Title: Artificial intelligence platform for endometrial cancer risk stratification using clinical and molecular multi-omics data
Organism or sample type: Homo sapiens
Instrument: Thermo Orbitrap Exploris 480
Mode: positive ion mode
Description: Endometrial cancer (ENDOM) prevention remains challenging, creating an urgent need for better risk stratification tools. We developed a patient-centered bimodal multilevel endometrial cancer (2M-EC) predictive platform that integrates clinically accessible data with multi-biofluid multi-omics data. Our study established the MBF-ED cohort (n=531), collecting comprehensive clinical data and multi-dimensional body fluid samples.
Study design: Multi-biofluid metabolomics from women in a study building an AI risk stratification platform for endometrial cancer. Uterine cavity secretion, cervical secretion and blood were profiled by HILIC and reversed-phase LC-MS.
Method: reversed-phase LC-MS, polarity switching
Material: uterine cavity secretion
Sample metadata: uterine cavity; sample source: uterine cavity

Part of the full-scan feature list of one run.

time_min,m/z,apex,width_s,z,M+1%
8.09,392.749,2.0e7,3,2,59
8.09,105.965,1.6e7,3,-,-
8.09,479.320,1.5e7,3,2,30
8.12,463.342,1.7e9,3,2,51
8.12,908.651,1.5e9,3,1,50
8.12,454.829,6.5e8,3,2,51
8.12,913.606,1.3e8,3,1,55
8.12,465.820,8.1e7,3,2,43
8.12,100.962,5.3e7,3,-,-
8.12,446.316,3.8e7,3,2,53
8.12,891.624,2.9e7,4,1,49
8.12,101.073,2.8e7,3,-,-
8.12,949.677,2.7e7,3,1,49
8.12,457.307,1.8e7,3,2,50
8.13,362.222,3.1e7,3,2,28
8.13,370.735,1.9e7,3,-,-
8.14,96.070,8.1e7,3,-,-
8.14,608.385,5.3e7,8,1,33
8.14,652.411,5.0e7,9,1,39
8.14,547.332,2.8e7,7,-,-
8.14,591.358,2.6e7,9,1,34
8.14,679.410,1.7e7,8,-,-
8.15,864.625,2.3e9,3,1,48
8.15,441.329,1.1e9,3,2,52
8.15,432.816,6.0e8,4,2,47
8.15,869.580,1.8e8,4,1,53
8.15,847.598,5.9e7,4,1,41
8.15,443.807,5.6e7,3,2,49
8.15,564.359,4.5e7,8,1,23
8.15,96.182,4.1e7,3,-,-
8.15,424.303,4.1e7,3,2,36
8.15,905.651,3.7e7,4,1,52
8.15,340.209,3.7e7,3,2,27
8.15,885.553,2.3e7,3,1,45
8.15,91.178,2.1e7,2,-,-
8.15,435.294,2.0e7,3,2,39
8.15,644.494,1.9e7,7,1,41
8.16,526.292,6.0e7,4,1,27
8.16,503.306,2.4e7,7,1,28
8.16,348.722,2.3e7,3,-,-
8.16,566.321,2.0e7,3,1,39
8.17,544.339,2.2e8,3,1,30
8.17,841.528,3.8e7,3,1,42
8.17,421.794,3.3e7,3,2,32
8.17,318.196,2.8e7,3,2,39
8.17,459.280,2.0e7,5,1,26
8.17,413.281,1.5e7,3,2,62
8.18,820.598,3.7e9,3,1,44
8.18,419.316,5.4e8,4,2,48
8.18,410.803,4.1e8,4,2,44
8.18,825.554,2.7e8,3,1,46
8.18,91.178,1.3e8,3,-,-
8.18,803.572,1.0e8,4,1,45
8.18,861.625,5.3e7,4,1,47
8.18,86.286,4.7e7,2,-,-
8.18,402.290,4.2e7,3,2,32
8.18,91.401,1.7e7,3,-,-
8.20,776.572,5.1e9,3,1,42
8.20,781.528,3.4e8,3,1,41
8.20,86.286,1.9e8,3,-,-
8.20,759.546,1.7e8,3,1,41
8.20,817.599,7.2e7,3,1,45
8.20,388.790,6.0e7,3,2,36
8.20,397.303,5.4e7,3,2,36
8.20,797.501,4.4e7,3,1,39
8.20,86.509,2.2e7,3,-,-
8.22,520.339,5.0e8,4,1,30
8.22,542.321,3.9e7,3,1,30
8.24,732.545,6.1e9,3,1,40
8.24,81.395,2.3e8,3,-,-
8.24,715.520,2.2e8,3,1,39
8.24,773.572,8.5e7,4,1,43
8.24,81.618,2.3e7,3,-,-
8.24,482.324,1.9e7,3,-,-
8.25,737.501,4.4e8,3,1,39
8.25,502.293,7.2e7,4,-,-
8.25,753.476,5.2e7,3,1,42
8.25,81.945,1.7e7,3,-,-
8.26,400.342,7.2e7,4,1,31
8.26,76.614,6.8e7,3,-,-
8.27,688.519,7.5e9,3,1,39
8.27,693.475,5.8e8,3,1,37
8.27,671.494,3.7e8,3,1,38
8.27,76.503,2.7e8,3,-,-
8.27,729.547,1.0e8,4,1,39
8.27,709.449,5.2e7,4,1,40
8.27,76.726,2.3e7,3,-,-
8.27,77.053,2.0e7,3,-,-
8.28,71.722,2.1e7,2,-,-
8.30,478.293,5.2e7,4,1,24
8.30,459.279,2.0e7,4,1,37
8.31,644.493,7.9e9,3,1,36
8.31,649.449,6.7e8,4,1,35
8.31,627.468,4.4e8,4,1,38
8.31,71.722,1.1e8,2,-,-
8.31,685.521,1.1e8,4,1,34
8.31,665.423,7.0e7,4,1,37
8.31,71.834,2.5e7,4,-,-
8.35,600.467,8.3e9,4,1,35
8.35,605.423,8.1e8,3,1,34
